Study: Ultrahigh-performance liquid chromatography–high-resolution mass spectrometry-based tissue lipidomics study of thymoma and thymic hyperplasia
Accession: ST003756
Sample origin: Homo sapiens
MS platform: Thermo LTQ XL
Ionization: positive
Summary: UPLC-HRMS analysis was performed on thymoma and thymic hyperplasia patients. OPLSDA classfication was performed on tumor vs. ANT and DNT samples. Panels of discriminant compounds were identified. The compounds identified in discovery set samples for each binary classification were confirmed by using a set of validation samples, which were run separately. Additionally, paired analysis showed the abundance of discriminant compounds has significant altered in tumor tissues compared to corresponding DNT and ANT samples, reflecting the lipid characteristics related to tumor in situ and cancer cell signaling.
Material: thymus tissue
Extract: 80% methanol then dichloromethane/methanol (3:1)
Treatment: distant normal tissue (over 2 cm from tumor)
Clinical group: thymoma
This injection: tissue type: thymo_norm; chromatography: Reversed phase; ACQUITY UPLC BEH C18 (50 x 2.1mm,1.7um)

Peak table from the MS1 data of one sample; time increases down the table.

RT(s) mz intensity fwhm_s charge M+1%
452 584.523 7.5e3 7 - -
453 113.107 2.6e4 36 - -
453 742.648 1.5e4 12 - -
453 185.646 8.6e3 24 - -
453 273.254 6.8e3 17 - -
453 157.133 6.6e3 19 - -
454 836.615 3.2e4 11 - -
454 742.507 1.9e4 14 1 44
454 200.147 1.5e4 29 - -
454 445.367 9.1e3 12 - -
454 603.508 7.9e3 5 - -
454 429.415 7.5e3 26 - -
454 833.600 7.2e3 7 - -
454 318.300 6.4e3 40 - -
455 742.637 2.0e4 20 - -
455 742.524 1.8e4 14 1 51
455 769.569 1.0e4 10 - -
455 875.531 9.7e3 7 - -
455 768.656 8.7e3 15 - -
455 784.648 7.3e3 9 - -
455 766.598 7.2e3 7 - -
456 436.341 1.0e4 34 - -
456 768.684 7.8e3 6 - -
456 718.575 5.0e4 33 1 48
456 788.571 1.0e4 21 - -
456 742.683 6.7e3 10 - -
457 745.583 5.6e4 19 - -
457 742.600 4.6e4 22 - -
457 522.524 4.0e4 18 1 25
457 724.508 1.8e4 4 - -
457 742.516 1.6e4 23 - -
457 115.123 1.2e4 30 - -
457 572.488 1.0e4 10 - -
457 428.337 9.1e3 24 - -
457 707.545 6.9e3 7 - -
457 338.323 6.2e3 5 - -
458 724.462 8.8e3 13 - -
458 205.075 8.0e3 11 - -
458 742.692 6.2e3 12 - -
459 198.281 2.4e4 14 - -
459 742.624 1.7e4 18 1 39
459 724.471 1.2e4 19 - -
459 888.570 7.0e3 9 - -
459 706.516 6.1e3 11 - -
460 742.611 3.5e4 23 - -
460 764.556 2.2e4 24 - -
460 768.619 1.9e4 26 1 47
460 746.508 1.9e4 26 - -
460 768.630 1.7e4 26 1 45
460 725.569 1.4e4 14 - -
460 794.572 1.1e4 19 - -
460 429.334 9.9e3 5 - -
460 788.514 8.9e3 12 - -
460 769.550 8.2e3 9 - -
460 841.500 7.9e3 4 - -
460 840.495 7.6e3 18 - -
460 728.540 7.6e3 20 - -
460 130.086 6.0e3 28 - -
461 386.353 3.1e4 54 - -
461 904.616 1.3e4 19 - -
461 251.144 9.0e3 41 - -
461 181.134 8.1e3 22 - -
461 965.993 7.9e3 20 - -
462 200.149 1.1e4 5 - -
462 856.580 7.6e3 25 - -
463 820.620 3.6e4 30 - -
463 792.552 1.9e4 25 1 48
463 724.587 1.3e4 19 - -
463 122.096 1.2e4 13 - -
463 356.352 1.1e4 27 - -
463 742.650 1.0e4 8 - -
463 724.441 7.9e3 16 - -
463 742.482 7.6e3 19 - -
463 174.128 6.9e3 20 - -
463 725.473 6.3e3 15 - -
464 674.512 4.1e4 18 1 38
464 382.331 2.0e4 58 - -
464 725.503 1.6e4 19 - -
464 791.551 1.4e4 24 - -
464 724.581 1.3e4 6 - -
464 725.492 7.1e3 12 - -
464 768.645 6.0e3 14 - -
465 384.330 8.3e3 19 - -
465 794.561 6.9e3 14 - -
466 797.617 1.3e4 4 - -
466 834.552 8.7e3 7 - -
466 724.622 6.8e3 12 - -
467 768.556 2.9e4 12 1 55
467 724.565 2.7e4 17 - -
467 724.488 1.7e4 8 - -
467 834.647 1.2e4 15 1 56
468 906.605 4.7e4 19 - -
468 338.330 1.0e4 29 - -
468 821.623 2.3e4 20 1 34
468 200.145 1.8e4 6 - -
468 768.565 1.4e4 8 - -
468 680.455 1.2e4 12 - -
468 744.555 1.2e4 18 1 47
468 765.576 7.4e3 22 - -
468 810.645 6.7e3 7 - -
468 429.415 6.4e3 20 - -
468 368.425 6.1e3 25 - -
469 736.542 1.5e4 19 - -
469 775.593 1.2e4 19 - -
469 1000.786 1.2e4 16 - -
469 705.576 1.1e4 39 - -
469 800.573 1.1e4 31 - -
469 151.035 1.1e4 21 - -
469 755.541 1.0e4 18 - -
469 685.435 1.0e4 19 - -
469 356.316 9.6e3 41 - -
469 747.512 9.3e3 24 - -
469 751.516 8.2e3 15 - -
469 851.548 5.9e3 10 - -
470 1046.792 2.9e4 20 1 75
470 907.609 2.6e4 19 1 35
470 198.285 2.6e4 11 - -
470 813.608 1.5e4 22 - -
470 407.332 1.3e4 21 - -
470 659.543 1.2e4 15 - -
470 706.512 1.1e4 9 - -
470 810.628 1.0e4 8 - -
470 511.471 8.6e3 8 - -
470 768.687 8.5e3 19 - -
470 230.175 6.8e3 49 - -
470 338.324 6.4e3 22 - -
471 780.588 4.7e4 33 1 48
471 770.625 1.5e4 6 - -
471 701.408 1.3e4 14 1 41
471 751.573 8.9e3 6 - -
472 724.555 4.1e4 21 1 43
472 724.508 3.9e4 10 - -
472 834.578 2.4e4 10 1 51
472 754.537 2.2e4 20 - -
472 384.357 2.1e4 33 - -
472 834.634 1.9e4 17 - -
472 750.513 1.7e4 16 - -
472 384.336 1.7e4 18 - -
472 680.503 1.5e4 8 - -
472 603.438 1.5e4 11 1 44
472 758.549 1.3e4 14 - -
472 810.579 1.2e4 14 - -
472 607.375 1.2e4 6 - -
472 772.626 8.2e3 8 - -
472 680.512 8.1e3 17 - -
472 218.139 6.7e3 31 - -
473 837.619 4.6e4 20 - -
473 773.607 1.8e4 6 - -
473 764.572 1.5e4 18 - -
473 737.546 1.1e4 19 - -
473 751.568 1.0e4 19 - -
473 587.463 9.5e3 11 - -
473 429.323 9.0e3 10 - -
473 808.479 8.2e3 15 - -
473 1001.791 6.4e3 21 - -
473 703.593 6.1e3 6 - -
474 658.540 1.9e4 18 - -
474 610.539 1.7e4 8 1 25
474 551.301 9.4e3 11 - -
474 336.326 7.0e3 25 - -
474 709.534 6.5e3 8 - -
475 189.102 3.4e4 50 - -
475 384.360 1.2e4 51 - -
475 724.587 7.9e3 8 - -
476 406.329 6.8e4 51 - -
476 114.066 4.0e4 55 - -
477 384.323 6.9e3 6 - -
478 719.607 3.3e4 18 1 53
478 744.540 9.1e3 5 - -
478 778.562 9.0e3 22 - -
478 965.972 8.5e3 7 - -
478 750.588 8.0e3 14 - -
478 384.364 7.2e3 8 - -
478 744.636 6.8e3 9 - -
479 423.306 7.1e3 42 - -
479 104.107 6.8e3 17 - -
480 174.160 4.7e4 23 - -
480 768.557 2.3e4 11 - -
480 747.599 2.1e4 18 - -
480 636.555 1.2e4 9 1 51
480 629.453 1.1e4 8 - -
480 1048.799 8.9e3 18 - -
480 613.479 8.4e3 7 - -
480 680.458 8.2e3 11 - -
480 759.597 6.8e3 22 - -
480 384.337 1.5e4 12 - -
480 746.531 9.6e3 17 1 53
480 750.514 9.1e3 5 - -
480 384.371 6.4e3 10 - -
480 120.044 6.0e3 19 - -
481 443.395 7.0e3 20 - -
481 577.478 6.9e3 7 - -
482 520.508 7.0e4 10 - -
482 560.500 3.8e4 8 1 28
482 1076.028 1.7e4 6 - -
482 921.857 1.7e4 9 1 58
482 862.630 1.5e4 17 - -
482 576.474 1.0e4 10 - -
482 943.840 7.2e3 8 - -
483 1098.011 1.6e4 7 1 64
